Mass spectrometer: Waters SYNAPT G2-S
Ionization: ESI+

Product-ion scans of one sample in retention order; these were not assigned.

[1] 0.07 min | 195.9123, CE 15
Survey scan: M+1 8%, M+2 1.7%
118.9221, 100
121.0288, 48
128.8675, 29
128.9031, 27
138.9645, 32
140.9207, 48
148.0883, 29
170.9154, 27

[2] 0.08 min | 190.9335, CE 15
107.0505, 69
115.9641, 29
132.9028, 100
134.8955, 29
135.0477, 91
135.1295, 32
148.9167, 32
150.9124, 29
151.0577, 29

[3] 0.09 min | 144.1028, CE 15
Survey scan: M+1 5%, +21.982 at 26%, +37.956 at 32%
102.0143, 36
113.0302, 15
144.1038, 100

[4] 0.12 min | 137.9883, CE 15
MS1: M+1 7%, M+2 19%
138.4070, 100

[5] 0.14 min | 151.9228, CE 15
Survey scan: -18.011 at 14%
113.9628, 100

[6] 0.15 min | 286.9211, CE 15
132.9070, 5
150.9126, 7
151.9159, 5
158.0407, 5
158.9454, 5
171.8576, 5
189.8735, 6
192.8714, 9
209.8731, 100
210.8701, 5
223.8541, 5
225.7933, 4
227.8833, 42
228.8886, 8
228.9801, 4
229.8674, 10
229.8813, 6
251.9029, 5

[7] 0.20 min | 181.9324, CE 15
122.9455, 100
128.0421, 95
166.9838, 71

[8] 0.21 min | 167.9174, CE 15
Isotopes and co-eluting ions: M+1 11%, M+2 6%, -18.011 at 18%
109.0782, 37
110.9752, 76
117.1001, 100
123.1078, 58

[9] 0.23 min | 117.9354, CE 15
118.0871, 100

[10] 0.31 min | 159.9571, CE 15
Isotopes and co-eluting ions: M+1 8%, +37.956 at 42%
114.9721, 66
116.9309, 81
134.9449, 58
137.4999, 100

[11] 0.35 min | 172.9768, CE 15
100.9311, 41
105.9476, 100
110.9757, 42
131.0874, 44
134.9427, 38
138.9507, 31

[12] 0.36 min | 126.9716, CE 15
116.9324, 100

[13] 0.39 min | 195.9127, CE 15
106.1186, 33
117.0444, 39
117.0610, 50
118.9156, 50
129.0027, 24
132.9060, 34
133.9126, 41
138.9530, 34
152.0841, 33
156.9617, 43
156.9760, 43
183.7753, 100

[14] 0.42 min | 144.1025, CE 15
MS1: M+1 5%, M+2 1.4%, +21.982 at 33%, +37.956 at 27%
102.0580, 61
144.0997, 16
144.1047, 100

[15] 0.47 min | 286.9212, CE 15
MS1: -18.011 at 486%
144.1034, 8
174.9061, 6
198.9340, 5
209.8736, 100
210.8757, 30
210.8850, 7
211.8643, 10
211.8701, 15
211.8816, 10
227.8833, 44
228.8818, 5
229.8735, 9
229.8843, 6
240.8779, 6
252.8962, 4
253.9016, 6
255.0034, 5

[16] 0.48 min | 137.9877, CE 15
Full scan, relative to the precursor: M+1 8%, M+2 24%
126.0320, 100

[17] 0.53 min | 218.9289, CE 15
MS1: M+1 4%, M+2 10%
108.9629, 100
109.9646, 35
110.9593, 18
111.8935, 14
112.9780, 14
115.0550, 16
115.9552, 18
118.9221, 19
118.9867, 16
126.9735, 72
127.9783, 13
128.9725, 28
143.9775, 30
147.9368, 18
148.9114, 14
154.9677, 24
159.0226, 14
160.9633, 16
161.0963, 13
162.9131, 17
162.9951, 17
182.9621, 59
183.9646, 47
184.9608, 33
186.0003, 22
200.9722, 13
202.9694, 14
205.2613, 35

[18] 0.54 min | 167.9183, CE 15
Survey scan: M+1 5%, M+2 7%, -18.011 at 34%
100.8686, 58
101.0200, 100
101.0369, 50
129.0163, 87
130.0138, 76
140.9348, 82
149.0234, 87
160.8748, 50

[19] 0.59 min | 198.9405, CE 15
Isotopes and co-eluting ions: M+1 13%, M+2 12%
100.9531, 21
108.9614, 42
109.9636, 100
111.1080, 16
112.9216, 28
114.9539, 18
115.9547, 23
118.9643, 17
124.9393, 29
124.9773, 16
125.0156, 25
126.9734, 29
127.9722, 12
130.9200, 16
136.0354, 12
136.9257, 18
138.9242, 19
140.9168, 11
140.9218, 39
140.9587, 14
140.9715, 13
143.9527, 19
154.9680, 36
155.9706, 13
156.9715, 19
158.9001, 20
158.9316, 14
182.9662, 16

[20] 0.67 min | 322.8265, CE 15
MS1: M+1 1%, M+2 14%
134.0214, 26
150.0122, 34
159.0040, 39
164.0923, 40
164.9248, 47
166.9157, 45
175.0045, 30
180.8994, 52
180.9054, 46
186.9111, 100
192.9894, 50
196.8788, 29
202.8792, 32
204.8833, 27
204.9108, 32
208.0303, 24
211.0715, 24
218.8643, 24
232.9001, 40
265.0937, 47
278.9794, 23

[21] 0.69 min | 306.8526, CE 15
102.9525, 74
111.0548, 67
116.0465, 38
132.0469, 62
159.9957, 33
164.9276, 71
166.0866, 67
167.0917, 33
180.8934, 57
180.9054, 60
182.0772, 42
189.1261, 43
200.0006, 55
225.1254, 45
232.9028, 48
247.1061, 86
249.0153, 100
251.0985, 45

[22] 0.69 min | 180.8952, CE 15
136.0354, 100

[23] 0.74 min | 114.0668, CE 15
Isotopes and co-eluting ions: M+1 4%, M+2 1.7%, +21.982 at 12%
114.0661, 100

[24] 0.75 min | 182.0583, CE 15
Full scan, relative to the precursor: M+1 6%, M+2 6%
101.0176, 80
103.9439, 37
120.0475, 64
121.0742, 33
124.0405, 100
124.0745, 71
125.0473, 33
125.0728, 42
133.0547, 47
136.0379, 36
136.0431, 53
150.0542, 47
166.0471, 42
166.0861, 51
182.0592, 18

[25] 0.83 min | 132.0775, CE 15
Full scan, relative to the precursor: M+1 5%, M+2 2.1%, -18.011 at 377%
102.0474, 38
104.0517, 36
106.0391, 55
108.0433, 44
118.0648, 100
119.0495, 72
121.0405, 87

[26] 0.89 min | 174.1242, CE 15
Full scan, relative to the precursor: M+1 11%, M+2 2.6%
111.0121, 37
114.0538, 62
115.0572, 47
117.0559, 51
118.9230, 100
128.0489, 29
128.1075, 41
130.0660, 77
130.0712, 36
131.0500, 60
132.0450, 86
132.0760, 64
132.0828, 47
134.0614, 39
134.0973, 53
139.0009, 60
147.0820, 33
158.1695, 47

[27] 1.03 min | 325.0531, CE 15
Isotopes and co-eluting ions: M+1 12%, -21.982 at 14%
124.0854, 41
126.0266, 41
127.0089, 43
127.0340, 39
134.0598, 49
134.9740, 56
148.0768, 44
150.0530, 39
150.0564, 100
152.0699, 74
152.1520, 36
164.0178, 36
166.9207, 61
173.0731, 51
175.0912, 35
180.0684, 41
183.1106, 43
207.0942, 49
219.0463, 39
221.9509, 43
222.9831, 59
227.0631, 50
238.0056, 42
238.1201, 53
238.9683, 36
270.9475, 43
278.9720, 50
285.9488, 49

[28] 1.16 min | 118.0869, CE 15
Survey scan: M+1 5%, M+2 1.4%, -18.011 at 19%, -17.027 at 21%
107.0751, 100
118.0862, 13

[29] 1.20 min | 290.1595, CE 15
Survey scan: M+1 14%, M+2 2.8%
101.0599, 100
102.0561, 17
109.0270, 17
109.9790, 11
110.9753, 22
111.0456, 80
113.0687, 12
113.9399, 12
120.9959, 12
122.0361, 13
122.0405, 12
130.0879, 17
132.0552, 12
144.1047, 12
152.9879, 15
155.1220, 14
158.0621, 11
170.0304, 15
174.0920, 18
174.8548, 14
175.0420, 14
205.0638, 24
213.0721, 24
227.1055, 24
231.0822, 14
246.1246, 11
290.1557, 28
290.1622, 28

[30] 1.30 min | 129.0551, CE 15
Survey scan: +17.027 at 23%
103.0575, 100

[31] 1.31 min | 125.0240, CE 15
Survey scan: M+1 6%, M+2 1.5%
110.0401, 100

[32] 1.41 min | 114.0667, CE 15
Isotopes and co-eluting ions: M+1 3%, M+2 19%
103.3097, 100
114.0676, 83

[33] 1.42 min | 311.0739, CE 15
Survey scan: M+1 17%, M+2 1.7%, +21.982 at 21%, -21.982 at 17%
107.0256, 20
120.0833, 18
121.0777, 18
121.9562, 45
131.0884, 26
136.0625, 100
136.0685, 23
140.0696, 21
145.0630, 22
147.0702, 48
148.9886, 39
149.9640, 23
153.0631, 19
167.0076, 21
177.9527, 32
179.0873, 29
184.0479, 19
186.0917, 24
191.0093, 37
192.1002, 27
194.0552, 26
198.1226, 19
224.9992, 24
228.1247, 34
235.0455, 37
235.0789, 20
258.0574, 30
277.0500, 44

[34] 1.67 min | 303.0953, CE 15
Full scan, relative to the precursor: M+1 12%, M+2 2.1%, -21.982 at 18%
100.0768, 7
113.0309, 5
122.0719, 100
123.0526, 6
126.0375, 7
133.0299, 4
144.0485, 55
151.0476, 9
152.0317, 5
164.0821, 70
286.0711, 8
303.0941, 53

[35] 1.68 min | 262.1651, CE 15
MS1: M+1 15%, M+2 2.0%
107.0504, 66
107.0604, 26
122.0824, 26
126.9903, 32
129.0189, 28
130.0511, 41
134.0619, 32
142.0659, 53
143.0744, 30
144.1053, 62
145.0630, 38
147.0654, 41
147.0945, 36
165.0680, 26
175.0876, 32
184.0643, 25
189.0674, 35
190.0840, 49
193.0683, 36
200.0579, 31
205.0703, 25
206.9582, 25
206.9650, 28
208.0970, 28
215.0787, 35
218.0804, 25
221.0133, 38
262.1645, 100

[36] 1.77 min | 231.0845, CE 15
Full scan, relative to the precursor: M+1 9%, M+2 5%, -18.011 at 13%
104.0506, 33
114.1090, 30
117.0563, 30
118.0643, 30
121.0297, 27
130.0636, 65
133.0514, 40
145.0754, 42
146.0846, 27
147.0689, 33
148.0778, 28
149.9747, 27
150.0536, 66
157.0613, 30
158.0979, 31
169.0764, 37
170.0586, 100
170.0836, 27
170.0955, 30
171.0956, 30
172.0974, 53
173.1008, 38
183.0707, 57
184.0783, 47
184.0950, 50
189.0798, 30
189.1034, 39
215.0811, 48

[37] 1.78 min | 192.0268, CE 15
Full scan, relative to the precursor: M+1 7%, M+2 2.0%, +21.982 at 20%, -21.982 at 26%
110.0368, 10
117.0620, 13
119.0724, 8
120.0805, 17
121.0289, 100
121.0775, 11
124.0516, 21
126.0647, 9
128.0520, 17
129.0541, 8
130.0650, 8
132.0451, 20
133.0744, 8
135.0648, 8
135.0917, 7
136.0379, 10
136.0738, 8
145.0771, 21
146.0600, 78
146.0993, 9
149.0467, 38
150.0909, 10
151.1015, 9
174.0925, 10
176.0701, 16
176.1072, 11
178.0867, 24
179.0808, 7

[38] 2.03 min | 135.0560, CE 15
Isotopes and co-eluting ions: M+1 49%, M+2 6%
106.0375, 66
109.0634, 40
116.0487, 88
117.0535, 37
118.0634, 53
121.0745, 44
122.0387, 37
124.0385, 37
135.0558, 100

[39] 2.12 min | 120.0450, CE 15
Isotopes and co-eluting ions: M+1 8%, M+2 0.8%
103.0564, 100
103.8479, 62
117.0682, 79
120.0449, 76

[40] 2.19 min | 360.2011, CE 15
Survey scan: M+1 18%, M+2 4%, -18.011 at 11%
103.0544, 60
103.0588, 64
109.1041, 51
110.0962, 74
122.0277, 54
125.0620, 84
130.0660, 56
130.0730, 42
134.0596, 80
138.0915, 50
145.0285, 100
146.0646, 43
149.0953, 44
151.1145, 41
155.1194, 40
157.1008, 46
165.0917, 80
177.0528, 58
183.8163, 48
186.0560, 66
187.0875, 42
188.0729, 78
240.0645, 43
246.0791, 49
247.0850, 42
281.9916, 54
305.1586, 41
334.9947, 41

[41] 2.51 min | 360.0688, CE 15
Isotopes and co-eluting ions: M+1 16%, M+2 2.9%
138.1029, 25
140.0514, 31
144.0450, 46
145.0494, 35
145.0889, 34
150.0564, 29
167.0621, 41
168.0616, 26
168.0747, 26
184.0402, 45
185.0710, 100
186.0581, 22
199.0199, 55
202.1270, 28
206.9977, 19
213.0911, 31
216.0666, 21
217.0550, 19
240.1154, 24
246.0741, 32
249.2963, 21
262.1104, 25
268.1015, 31
282.9486, 52
300.1205, 47
303.0499, 29
315.9300, 25
320.7904, 24

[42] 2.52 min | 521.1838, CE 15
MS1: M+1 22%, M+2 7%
147.0425, 6
147.0470, 9
161.0601, 6
293.1571, 5
329.1744, 5
345.0989, 6
345.1523, 100
346.1531, 11
521.1846, 19

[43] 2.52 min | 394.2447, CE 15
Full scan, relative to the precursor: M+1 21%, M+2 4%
133.0791, 4
158.0728, 7
161.0712, 9
173.0576, 4
188.0811, 20
188.0847, 9
189.0843, 5
214.0611, 27
215.0633, 7
218.0822, 5
221.0816, 4
259.0829, 100
260.0859, 34
375.1313, 5

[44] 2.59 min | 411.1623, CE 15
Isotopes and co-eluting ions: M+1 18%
121.0688, 8
127.0799, 11
135.0420, 12
147.9997, 9
153.0210, 49
159.9955, 9
161.0582, 8
175.0074, 10
219.1497, 17
223.0660, 18
233.8107, 11
235.0578, 8
235.0919, 39
235.0979, 35
235.1329, 38
236.0990, 16
237.0769, 36
237.1108, 22
238.0762, 9
239.0622, 9
239.1123, 8
239.1262, 12
241.0739, 100
271.1252, 16
273.1132, 9
314.7651, 8
339.6814, 9
347.0982, 12

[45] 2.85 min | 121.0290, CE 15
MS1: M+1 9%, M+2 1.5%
103.0543, 100

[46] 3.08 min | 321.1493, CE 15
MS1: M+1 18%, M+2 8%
102.9679, 29
115.0561, 49
125.0581, 31
131.0877, 28
133.1046, 58
133.9820, 48
137.9817, 30
146.0713, 36
155.0679, 29
156.9103, 32
157.0690, 32
182.0269, 29
183.0783, 32
199.1145, 41
210.0599, 31
211.0658, 29
226.1029, 46
226.1081, 44
226.1369, 35
239.1005, 35
260.1755, 58
261.1011, 30
278.1548, 30
289.9702, 36
306.1669, 31
307.1514, 88
307.1568, 30
321.1526, 100

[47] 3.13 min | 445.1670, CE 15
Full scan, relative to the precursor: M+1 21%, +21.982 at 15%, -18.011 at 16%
106.0746, 43
113.9671, 26
126.0069, 42
128.9866, 39
133.1033, 27
136.0384, 33
147.1187, 25
148.0766, 30
165.0188, 38
177.0553, 27
180.1039, 32
189.1646, 37
205.0878, 43
225.0806, 25
235.1312, 25
246.0420, 32
250.1852, 24
254.0911, 25
257.0681, 34
269.0853, 31
269.1301, 84
269.1392, 84
270.0745, 100
270.1107, 24
271.0629, 31
271.1526, 27
272.1775, 31
273.1115, 27

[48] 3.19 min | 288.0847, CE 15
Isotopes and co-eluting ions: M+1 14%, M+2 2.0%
117.0563, 57
119.0875, 39
128.0600, 39
145.0328, 49
146.0697, 30
147.0547, 40
151.0490, 59
157.1032, 68
169.0616, 100
175.1144, 31
175.8421, 48
175.9860, 57
177.9832, 29
186.0809, 32
187.0861, 44
193.0763, 32
194.1254, 35
199.0405, 32
199.0889, 40
214.0710, 95
214.0819, 49
220.0062, 35
223.1045, 40
229.0950, 43
229.1025, 51
229.8833, 44
271.0768, 55
274.1065, 81

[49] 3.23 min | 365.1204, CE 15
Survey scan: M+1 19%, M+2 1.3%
120.0826, 20
125.9022, 23
131.0520, 46
134.1050, 16
134.9923, 22
145.1008, 19
146.0581, 16
161.0558, 24
166.0794, 21
178.0540, 34
186.1367, 21
188.0695, 19
189.1019, 21
191.1044, 100
192.1061, 51
193.1188, 38
201.0454, 20
203.0394, 16
203.0946, 18
233.1544, 25
241.0781, 30
249.0429, 18
253.0979, 16
269.0631, 17
298.7638, 17
311.0691, 16
323.0444, 18
329.2466, 37

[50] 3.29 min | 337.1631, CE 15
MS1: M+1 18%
107.0871, 52
117.0693, 54
122.9723, 67
126.9737, 62
130.0650, 55
135.0812, 71
136.9930, 61
140.9864, 85
141.0515, 74
148.0747, 80
151.0868, 59
159.0915, 83
177.0017, 68
185.0036, 74
193.1231, 54
194.0760, 51
196.0175, 58
196.0877, 55
199.0205, 83
207.0139, 59
208.0952, 54
220.0793, 61
233.0628, 81
243.0708, 100
252.9602, 94
256.0340, 59
267.0754, 77
270.0697, 64

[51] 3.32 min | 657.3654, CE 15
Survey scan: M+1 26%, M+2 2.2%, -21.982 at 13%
170.0697, 4
176.0701, 5
206.9928, 4
211.0091, 4
219.0141, 4
232.0319, 5
237.0726, 4
241.1085, 4
303.0856, 4
304.0509, 5
341.8580, 4
342.4022, 5
368.0622, 5
387.9896, 5
398.1951, 4
424.0345, 4
431.9253, 4
448.0840, 3
477.6767, 4
511.0036, 4
523.3451, 4
537.3674, 4
543.0471, 5
550.8716, 4
592.8073, 5
611.5577, 5
644.0252, 7
657.3640, 100
